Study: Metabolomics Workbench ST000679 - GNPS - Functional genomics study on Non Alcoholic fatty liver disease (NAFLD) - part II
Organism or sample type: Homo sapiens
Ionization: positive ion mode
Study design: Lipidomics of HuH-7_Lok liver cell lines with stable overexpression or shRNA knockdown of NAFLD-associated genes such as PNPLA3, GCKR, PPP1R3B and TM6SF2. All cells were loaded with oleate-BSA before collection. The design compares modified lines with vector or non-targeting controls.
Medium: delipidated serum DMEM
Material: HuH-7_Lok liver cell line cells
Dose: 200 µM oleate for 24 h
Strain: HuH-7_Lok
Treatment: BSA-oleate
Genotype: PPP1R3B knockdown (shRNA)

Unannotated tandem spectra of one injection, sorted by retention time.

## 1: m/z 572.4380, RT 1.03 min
89.0600/0.03
133.0860/0.03
177.1130/0.03
221.1213/0.01
221.1374/0.01
229.2116/0.01
273.2411/0.01
274.2733/0.01
279.1604/0.01
294.2014/0.01
415.2402/0.02
415.2591/0.05
421.3295/0.01
512.2123/0.01
514.2250/0.11
555.3276/0.02
555.4155/0.15
572.4383/1.00

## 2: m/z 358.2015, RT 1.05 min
59.0631/0.05
91.0561/0.05
149.0224/0.09
205.0901/0.06
256.9634/0.42
281.2480/0.04
313.1426/0.28
323.2368/0.06
323.3018/0.04
341.0929/1.00
358.2035/0.83

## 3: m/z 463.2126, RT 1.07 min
59.0622/0.11
207.0367/0.02
230.1116/0.02
330.1197/0.02
341.0212/0.03
342.0234/0.15
351.1404/0.03
365.1307/0.03
380.9491/0.10
381.1255/0.07
381.2054/0.07
402.9110/0.03
402.9804/0.05
403.0356/0.05
418.9527/0.03
422.1786/0.02
428.2104/0.03
430.0685/0.11
446.1190/0.13
446.1687/0.02
446.2403/0.09
463.2160/1.00

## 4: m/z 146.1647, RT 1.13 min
58.0677/0.07
72.0822/0.93
84.0836/0.17
104.9909/0.14
112.1117/0.35
129.1389/0.17
146.1645/1.00

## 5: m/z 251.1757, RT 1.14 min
139.0506/0.08
149.0222/0.36
177.0597/0.07
195.1149/1.00
205.0867/0.04
215.1780/0.05
223.1438/0.26
251.1769/0.81

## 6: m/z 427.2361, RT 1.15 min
59.0618/0.13
88.1139/0.01
121.0685/0.01
315.1690/0.03
315.1876/0.03
325.1828/0.01
326.1711/0.02
344.9883/0.02
366.9375/0.03
369.3464/0.03
385.1704/0.02
410.2753/0.01
410.3225/0.02
427.2368/1.00

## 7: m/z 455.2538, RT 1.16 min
59.0626/0.45
357.2675/0.03
455.2564/1.00

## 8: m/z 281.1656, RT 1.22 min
121.0295/0.05
149.0224/0.59
150.0261/0.76
151.0274/1.00
205.0870/0.04
206.0867/0.10
207.0901/0.19
281.1618/0.47

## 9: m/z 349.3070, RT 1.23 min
59.0622/0.55
71.0619/0.04
137.0561/0.06
149.0182/0.04
257.1011/0.03
289.1511/0.03
313.2928/0.02
314.2778/0.03
331.2846/0.02
332.0082/0.03
349.3023/1.00

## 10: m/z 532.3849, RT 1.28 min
104.1040/0.05
133.0619/0.05
133.0835/0.15
165.0840/0.08
177.1102/0.05
184.0733/1.00
221.1349/0.05
233.1949/0.11
277.2140/0.11
277.2275/0.06
279.1469/0.12
321.2447/0.13
381.1873/0.34
403.2255/0.47
459.2478/0.05
473.1943/0.12
473.2192/0.21
497.3718/0.05
514.3312/0.18
515.2840/0.08
515.3455/0.60
515.3721/0.51

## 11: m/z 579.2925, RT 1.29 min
301.1411/1.00
562.2723/0.04
579.2909/0.34

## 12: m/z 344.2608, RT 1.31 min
98.9842/0.07
174.9922/0.05
215.0292/0.04
233.0353/0.04
251.0008/0.07
255.2146/0.11
309.2735/0.06
327.0042/0.12
327.0787/1.00
327.2385/0.07
344.2612/0.90

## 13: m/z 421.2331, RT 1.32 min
59.0610/0.01
59.0664/0.01
143.1171/0.01
143.1532/0.01
149.0323/0.01
172.1432/0.01
231.0122/0.02
240.9856/0.02
256.9979/0.02
287.1515/0.01
298.9687/0.01
314.0088/0.01
338.9561/0.02
339.2077/0.01
346.0290/0.01
360.9302/0.01
361.0435/0.02
361.1537/0.05
385.3482/0.01
386.3476/0.01
404.3240/0.02
421.2383/1.00

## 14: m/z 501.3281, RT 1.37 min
59.0627/0.02
122.0703/0.20
126.0381/0.02
380.2612/0.17
419.2024/0.01
441.1388/0.01
501.3226/1.00

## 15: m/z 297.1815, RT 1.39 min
122.0329/0.05
149.0224/0.97
150.0264/1.00
205.0839/0.10
206.0903/0.26
279.2216/0.04
280.1636/0.41
281.0430/0.06
297.1823/0.37

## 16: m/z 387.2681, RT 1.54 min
116.0514/0.01
173.1295/0.02
174.0282/0.01
226.2548/0.07
241.1984/0.02
267.1629/0.24
284.2529/0.15
284.2924/0.02
301.1296/0.01
301.1499/0.02
326.3092/0.02
327.0731/0.04
327.1694/0.03
327.1878/0.04
329.3291/0.05
331.1228/0.01
352.3168/0.02
370.1199/0.01
370.2174/0.03
370.2465/0.06
387.2702/1.00

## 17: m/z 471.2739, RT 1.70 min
59.0618/0.05
113.0596/0.04
119.0852/0.37
282.2802/0.06
284.1764/0.07
285.1807/0.09
286.1821/0.06
293.1778/0.25
294.1720/0.05
295.1161/0.05
351.1440/0.06
351.2071/0.09
351.2204/0.20
367.2002/0.14
389.1925/0.06
411.1012/0.06
411.1928/0.06
411.2386/0.13
415.2050/0.09
454.2572/0.06
454.3484/0.07
471.2798/1.00

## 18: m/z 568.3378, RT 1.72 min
104.1060/0.03
146.9830/0.03
184.0722/0.13
363.2917/0.02
509.2609/0.34
509.2937/0.03
510.3523/0.45
568.3395/1.00

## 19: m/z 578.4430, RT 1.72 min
282.2792/1.00
299.1987/0.06
300.1961/0.08
300.2890/0.68
301.1410/0.08
437.3199/0.05
437.3519/0.04
457.2035/0.06
518.2509/0.07
578.4414/0.41

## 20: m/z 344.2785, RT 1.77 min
98.9831/0.07
174.9923/0.07
215.0256/0.06
217.1907/0.14
235.2087/0.19
250.9965/0.08
253.2218/0.04
296.3011/0.06
303.1404/0.07
309.2419/0.05
309.2513/0.04
327.0075/0.12
327.0781/1.00
327.1987/0.06
327.2272/0.05
327.2511/0.23

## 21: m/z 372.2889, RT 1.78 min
55.0645/0.04
57.0724/0.08
59.0628/0.11
69.0716/0.08
111.1156/0.06
115.0543/0.09
123.1178/0.04
125.1297/0.06
133.0645/0.16
139.1534/0.04
151.0765/0.05
159.1159/0.06
205.1214/0.21
233.1560/0.10
277.2152/0.04
283.2635/1.00
337.2940/0.04
355.1097/0.61
355.1860/0.10
355.2405/0.07
355.2666/0.10
355.2874/0.13

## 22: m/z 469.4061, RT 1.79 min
59.0635/0.06
89.0597/0.18
133.0861/0.24
134.0900/0.13
177.1128/0.13
195.1189/0.04
239.1522/0.08
283.1757/0.60
284.1789/0.58
328.3033/0.05
409.2229/0.04
452.3675/1.00

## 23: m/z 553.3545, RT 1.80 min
59.0628/0.01
88.1135/0.03
122.0722/0.17
126.0380/0.02
432.2869/0.21
432.3378/0.02
493.1280/0.02
493.2079/0.01
553.3594/1.00

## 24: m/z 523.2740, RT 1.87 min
59.0626/0.16
104.1076/0.09
105.1111/0.02
124.9993/0.02
184.0721/0.41
185.0757/0.11
505.3501/0.19
523.2714/1.00

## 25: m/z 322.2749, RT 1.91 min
84.0784/0.02
95.0835/0.03
104.9970/0.02
107.0877/0.03
133.0996/0.03
135.1190/0.02
149.0232/0.10
149.0317/0.02
150.0320/0.04
162.0231/0.03
200.9769/0.03
221.1272/0.03
239.1522/0.09
262.9830/0.18
269.2276/0.04
280.1505/0.08
280.1871/0.03
281.1758/0.09
287.2414/0.04
305.1595/0.02
305.2421/0.12
322.2712/1.00

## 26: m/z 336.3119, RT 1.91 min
89.0610/0.17
133.0842/0.09
151.0966/1.00
319.2850/0.76
336.3147/0.94

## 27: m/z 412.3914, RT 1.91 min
59.0627/0.46
88.1089/0.03
100.1150/0.04
134.1193/0.03
149.1295/0.03
175.0437/0.06
278.2037/0.04
336.3225/0.05
377.3078/0.07
394.3235/0.03
412.3892/1.00

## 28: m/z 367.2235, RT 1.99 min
88.1132/1.00
89.1160/0.35
293.1811/0.09
322.3105/0.12

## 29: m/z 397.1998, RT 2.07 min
69.0330/0.04
91.0604/0.03
106.0701/0.03
119.0853/0.43
133.0657/0.05
135.0776/0.03
173.0948/0.02
190.1664/0.04
202.1664/0.03
203.1750/0.06
207.1022/0.04
207.1272/0.03
263.1280/0.16
270.2295/0.06
288.2367/0.07
295.1927/0.04
336.9003/0.04
336.9320/0.03
352.3275/0.24
362.2759/0.04
380.2957/0.22
397.1971/1.00

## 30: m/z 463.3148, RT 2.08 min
59.0623/0.82
184.0723/0.06
207.0338/0.29
223.0624/0.52
223.0794/0.18
264.1710/0.07
281.0544/0.81
293.1701/0.07
295.2085/0.21
297.0777/0.46
301.1475/0.57
341.0203/0.23
355.0616/1.00
371.0927/0.24
380.2020/0.08
403.1949/0.74
427.2408/0.42
430.0824/0.51
445.1175/0.34
445.3572/0.09
446.1320/0.09

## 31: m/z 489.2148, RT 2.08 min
147.0190/0.10
175.0179/0.04
321.0282/0.35
377.0924/1.00
433.1560/0.53
489.2155/0.68

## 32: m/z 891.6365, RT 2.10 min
360.3640/1.00
361.3665/0.70
832.1306/0.04
891.6355/0.31

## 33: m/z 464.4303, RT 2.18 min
88.1128/0.57
171.1356/0.03
292.3093/0.07
310.3076/0.08
345.1956/0.03
345.2047/0.05
381.2183/0.03
446.3064/0.02
446.3226/0.04
464.4302/1.00

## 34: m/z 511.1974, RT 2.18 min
86.0975/0.02
104.1078/0.07
124.9995/0.02
184.0719/0.26
185.0735/0.07
293.1922/0.03
293.2150/0.02
311.2080/0.02
325.2145/0.04
429.2625/0.05
448.9088/0.01
455.1383/0.28
476.2315/0.03
493.3387/0.08
493.3584/0.10
494.2317/0.03
494.2686/0.02
511.1991/1.00

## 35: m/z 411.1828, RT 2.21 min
59.0695/0.03
111.0513/0.05
133.0639/0.53
137.0975/0.03
310.1607/0.13
310.1749/0.13
329.2457/0.12
351.1908/0.10
351.2394/0.12
411.1827/1.00

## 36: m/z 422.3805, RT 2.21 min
88.1128/0.02
127.1088/0.05
127.1172/0.03
133.0937/0.03
149.0222/0.51
173.1341/0.03
195.1253/0.11
261.1493/0.07
279.2205/0.03
295.1949/0.03
362.2264/0.08
377.3120/0.02
377.3352/0.04
381.1793/0.02
381.2614/0.07
387.2949/0.03
405.2597/0.22
405.2762/0.11
405.3049/0.08
405.3503/0.05
422.3780/1.00

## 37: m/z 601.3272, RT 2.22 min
71.0616/0.14
133.0860/0.01
345.2128/0.04
437.2418/0.01
531.2704/0.01
532.2813/0.01
533.2653/0.01
533.2983/0.01
541.2106/0.01
583.2723/0.01
584.4572/0.01
601.3279/1.00

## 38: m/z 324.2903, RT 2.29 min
121.0370/0.05
149.0213/0.97
205.0857/0.52
223.1062/0.26
241.0731/0.05
241.1498/0.05
264.1138/0.05
266.2962/0.07
279.0866/0.12
279.1582/1.00
282.1843/0.11
288.1016/0.07
289.1693/0.10
306.1927/0.11
306.2864/0.05
307.1817/0.12
307.2432/0.13
307.2638/0.12

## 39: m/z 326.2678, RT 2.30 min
59.0574/0.10
88.1110/0.07
140.0769/0.07
150.0274/0.10
155.0334/0.13
183.0984/0.12
193.1395/0.05
225.1016/0.05
243.1672/0.07
264.2765/0.11
266.0636/0.07
281.1818/0.08
284.2907/0.08
285.1651/0.60
285.2295/0.15
285.2440/0.23
308.1777/0.08
308.2610/1.00
309.1837/0.09
309.2141/0.19
309.2287/0.24
309.2777/0.13

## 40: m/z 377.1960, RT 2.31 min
217.0542/0.05
256.9656/0.17
261.0439/0.07
295.1951/1.00
317.1852/0.21
336.2284/0.25
377.1970/0.89

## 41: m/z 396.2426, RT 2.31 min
287.2374/0.06
295.1943/1.00
336.2191/0.05
355.2172/0.16
379.2864/0.11

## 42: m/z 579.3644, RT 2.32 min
301.1414/1.00
301.2129/0.14
579.3675/0.17

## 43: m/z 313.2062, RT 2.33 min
59.0641/0.05
91.0548/0.95
149.0224/1.00
205.0859/0.33
295.1939/0.39
296.1921/0.06
313.2071/0.14

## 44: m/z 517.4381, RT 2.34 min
59.0635/0.17
111.0946/0.02
164.9592/0.02
237.1703/0.03
239.0914/0.03
239.1575/0.04
345.2011/0.04
345.2155/0.10
351.2242/0.03
367.1994/0.02
385.2073/0.03
405.1239/0.07
412.1638/0.06
457.1484/0.02
457.2025/0.27
457.2491/0.06
457.3047/0.09
461.1902/0.05
473.2231/0.07
500.1239/0.02
500.3272/0.05
517.4390/1.00

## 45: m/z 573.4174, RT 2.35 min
59.0638/0.05
126.0356/0.07
217.0512/0.10
243.1315/0.06
261.1112/0.06
295.0613/0.06
295.1474/0.05
317.1780/0.05
365.1980/0.07
453.1841/1.00
513.2520/0.26
513.3009/0.04
529.1706/0.09
555.3572/0.22
555.3762/0.19
556.2195/0.17
573.4249/0.95

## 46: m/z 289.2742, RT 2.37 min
59.0665/0.70
89.0615/0.23
107.0664/0.38
107.0854/0.38
117.0719/0.13
123.1137/0.27
236.1311/0.37
236.2103/0.19
254.2136/0.19
271.1455/0.60
271.2453/0.30
271.2569/0.70
272.1173/1.00
272.1452/0.40
272.2221/0.40
272.2803/0.40

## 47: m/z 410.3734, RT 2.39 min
59.0636/0.40
86.0962/0.03
102.1264/0.03
132.1368/0.11
150.0286/0.08
161.1267/0.02
205.1035/0.02
308.9369/0.07
316.3136/0.02
322.3099/0.10
339.3482/0.03
350.2070/0.13
350.2823/0.08
351.2397/0.04
352.2332/0.13
366.2018/0.11
368.1896/0.11
393.2264/0.03
393.3077/0.08
393.3748/0.08
410.3789/1.00

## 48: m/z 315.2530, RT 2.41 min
59.0625/0.07
88.1142/0.06
102.1244/0.03
117.0697/0.08
121.0979/0.10
131.0784/0.05
139.1145/0.11
165.0609/0.05
185.1195/0.22
231.1480/0.03
241.1775/0.19
241.1917/0.09
255.2285/0.17
256.2702/0.07
259.1761/0.10
265.2536/0.08
273.1386/0.07
280.2404/0.03
297.2964/0.18
298.1902/0.09
298.2463/0.07
315.2566/1.00

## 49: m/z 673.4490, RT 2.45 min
133.0907/0.03
143.1115/0.02
143.1604/0.01
343.1945/0.01
367.2029/0.07
395.2328/0.05
459.2351/0.02
459.2639/0.01
460.2988/0.02
526.3082/0.02
532.4158/0.02
572.3463/0.02
600.3422/0.05
613.2076/0.05
613.4078/0.02
613.4931/0.08
656.3125/0.02
656.3331/0.07
656.3727/0.05
656.4537/0.02
656.5068/0.08
673.4443/1.00

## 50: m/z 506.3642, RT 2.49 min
367.3339/0.10
385.3501/0.07
463.2681/0.08
465.3325/0.11
488.3560/1.00
506.3625/0.92

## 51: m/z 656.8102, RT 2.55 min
525.1804/0.07
526.1843/0.04
527.1847/0.08
581.2433/0.31
582.2464/0.08
583.2494/0.37
637.3065/0.96
639.3129/1.00
640.3121/0.16
648.2956/0.05
654.3346/0.15
656.8092/0.33

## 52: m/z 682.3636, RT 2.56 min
393.0861/0.01
525.1793/0.02
581.2417/0.11
637.3032/0.19
682.3631/1.00

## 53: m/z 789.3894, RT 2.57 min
59.0617/0.13
117.1157/0.24
135.0900/0.10
152.1234/0.05
153.0557/0.08
153.0893/0.48
153.1141/0.08
153.1398/0.25
184.0714/0.29
507.0844/0.10
604.5418/0.31
638.2717/0.11
638.3024/0.21
659.2982/0.42
660.3356/0.11
707.4533/0.17
771.5468/0.24
787.1025/0.12
789.3922/1.00

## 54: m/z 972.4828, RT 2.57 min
581.2425/0.17
637.3041/1.00
638.3105/0.13
654.3313/0.37
972.4805/0.26

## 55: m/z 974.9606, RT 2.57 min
581.2421/0.15
637.3057/1.00
638.3094/0.13
639.3098/0.04
654.3286/0.21
659.2872/0.71
660.2866/0.08
966.4514/0.05
974.9611/0.64

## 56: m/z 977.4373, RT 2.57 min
659.2883/1.00
660.2906/0.08
977.4370/0.94

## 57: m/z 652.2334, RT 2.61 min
295.1847/0.05
321.2149/0.05
579.2287/0.09
635.2897/1.00

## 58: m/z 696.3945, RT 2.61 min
59.0631/0.63
60.0667/0.07
525.1841/0.07
581.2448/0.33
637.3064/1.00
638.3094/0.06
694.1459/0.05

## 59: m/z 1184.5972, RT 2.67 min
397.2020/0.05
531.2756/1.00
548.3030/0.09
637.3066/0.10
1184.6062/0.60

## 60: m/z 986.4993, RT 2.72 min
581.2410/0.13
637.3087/1.00
638.3254/0.10
654.3330/0.34
655.3354/0.05
659.2910/0.37
660.2874/0.21
661.2952/0.06
675.2626/0.33
676.2650/0.28
677.2629/0.23
682.3608/0.97
683.3820/0.07
687.6100/0.04
986.5037/0.44
